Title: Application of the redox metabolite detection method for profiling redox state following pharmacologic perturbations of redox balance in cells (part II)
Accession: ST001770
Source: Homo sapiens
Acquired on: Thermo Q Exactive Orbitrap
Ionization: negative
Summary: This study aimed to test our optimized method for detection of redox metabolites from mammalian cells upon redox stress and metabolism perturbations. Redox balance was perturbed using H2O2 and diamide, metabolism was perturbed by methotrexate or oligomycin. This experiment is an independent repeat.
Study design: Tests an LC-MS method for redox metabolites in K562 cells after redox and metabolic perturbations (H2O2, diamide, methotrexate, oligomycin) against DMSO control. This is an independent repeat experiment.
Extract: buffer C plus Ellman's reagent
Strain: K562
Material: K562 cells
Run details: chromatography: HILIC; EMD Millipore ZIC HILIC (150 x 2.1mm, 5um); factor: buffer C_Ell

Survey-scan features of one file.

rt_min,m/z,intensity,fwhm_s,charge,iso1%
1.33,161.047,1.1e5,20,-,-
1.33,131.950,1.1e5,24,-,-
1.33,316.890,1.1e5,25,-,-
1.33,201.906,1.1e5,24,-,-
1.33,121.052,9.1e4,26,-,-
1.33,126.929,8.3e4,9,-,-
1.33,136.943,6.1e4,9,-,-
1.33,214.860,5.7e4,13,-,-
1.33,141.938,5.6e4,24,-,-
1.33,115.921,5.6e4,17,-,-
1.37,216.854,6.5e5,11,-,-
1.37,165.935,5.1e5,11,-,-
1.37,134.895,5.0e5,15,-,-
1.37,114.934,3.6e5,24,-,-
1.37,294.831,2.0e5,5,1,32
1.37,118.927,1.8e5,26,-,-
1.37,136.892,1.8e5,11,-,-
1.37,256.847,1.3e5,10,-,-
1.37,217.854,1.3e5,11,-,-
1.37,161.914,1.2e5,15,-,-
1.37,99.926,9.8e4,26,-,-
1.37,156.921,8.8e4,22,-,-
1.37,120.020,7.5e4,20,-,-
1.37,316.779,6.5e4,4,-,-
1.37,299.777,5.8e4,5,3,32
1.40,194.906,5.0e5,24,-,-
1.40,138.911,2.3e5,28,-,-
1.40,195.906,8.0e4,22,-,-
1.44,117.929,6.2e5,17,-,-
1.44,272.883,6.6e4,9,-,-
1.44,172.958,5.8e4,9,-,-
1.47,91.022,7.2e5,17,-,-
1.47,178.903,1.6e5,24,-,-
1.47,228.932,1.6e5,10,-,-
1.47,116.934,6.1e4,15,-,-
1.51,244.875,8.3e4,24,-,-
1.51,294.904,6.6e4,9,-,-
1.51,328.017,5.7e4,23,-,-
1.55,135.030,6.2e4,17,-,-
1.58,417.769,8.3e4,4,-,-
1.58,238.109,7.9e4,8,-,-
1.60,465.305,3.3e5,9,1,32
1.60,463.264,1.1e5,6,2,48
1.62,883.540,9.4e5,11,1,45
1.62,861.556,9.0e5,19,1,54
1.62,819.523,8.8e5,9,-,-
1.62,885.554,8.6e5,13,1,40
1.62,835.538,7.7e5,17,-,-
1.62,836.548,6.9e5,11,1,29
1.62,834.531,6.8e5,13,-,-
1.62,745.506,6.5e5,9,-,-
1.62,760.519,6.0e5,11,1,42
1.62,833.523,5.1e5,11,-,-
1.62,786.535,4.6e5,11,1,53
1.62,887.570,3.8e5,11,-,-
1.62,719.491,3.5e5,9,-,-
1.62,416.761,1.2e5,4,-,-
1.62,393.769,1.1e5,9,-,-
1.62,449.249,1.1e5,9,2,54
1.62,292.192,9.8e4,10,-,-
1.62,647.249,8.3e4,6,-,-
1.62,127.076,8.2e4,6,-,-
1.62,619.218,7.7e4,5,-,-
1.62,480.225,6.4e4,6,-,-
1.64,287.143,5.3e5,10,2,27
1.64,377.237,1.1e5,8,-,-
1.64,472.347,7.4e4,6,-,-
1.65,534.489,8.5e5,6,1,42
1.65,746.515,7.1e5,15,-,-
1.65,714.512,6.6e5,11,-,-
1.65,764.523,6.0e5,17,-,-
1.65,894.591,5.0e5,11,-,-
1.65,425.259,4.7e5,9,-,-
1.65,239.060,4.1e5,16,-,-
1.65,274.124,3.8e5,5,2,36
1.65,720.501,3.8e5,13,-,-
1.65,280.135,3.3e5,8,2,36
1.65,337.312,2.3e5,9,-,-
1.65,872.606,2.2e5,9,-,-
1.65,671.468,2.1e5,15,-,-
1.65,223.029,2.1e5,10,-,-
1.65,573.333,1.8e5,5,-,-
1.65,697.295,1.4e5,6,1,63
1.65,698.489,1.4e5,5,-,-
1.65,684.267,1.3e5,6,-,-
1.65,409.264,1.1e5,8,-,-
1.65,272.621,1.1e5,5,-,-
1.65,383.354,9.8e4,4,-,-
1.65,393.374,9.1e4,4,-,-
1.65,391.359,8.9e4,6,-,-
1.65,253.145,8.6e4,9,-,-
1.65,426.969,8.4e4,10,-,-
1.65,392.761,8.3e4,5,-,-
1.65,286.135,8.0e4,9,-,-
1.65,331.265,8.0e4,6,-,-
1.65,473.283,7.5e4,5,-,-
1.65,239.149,7.3e4,6,-,-
1.65,353.343,7.1e4,6,-,-
1.65,547.262,6.2e4,4,-,-
1.65,453.290,5.8e4,4,-,-
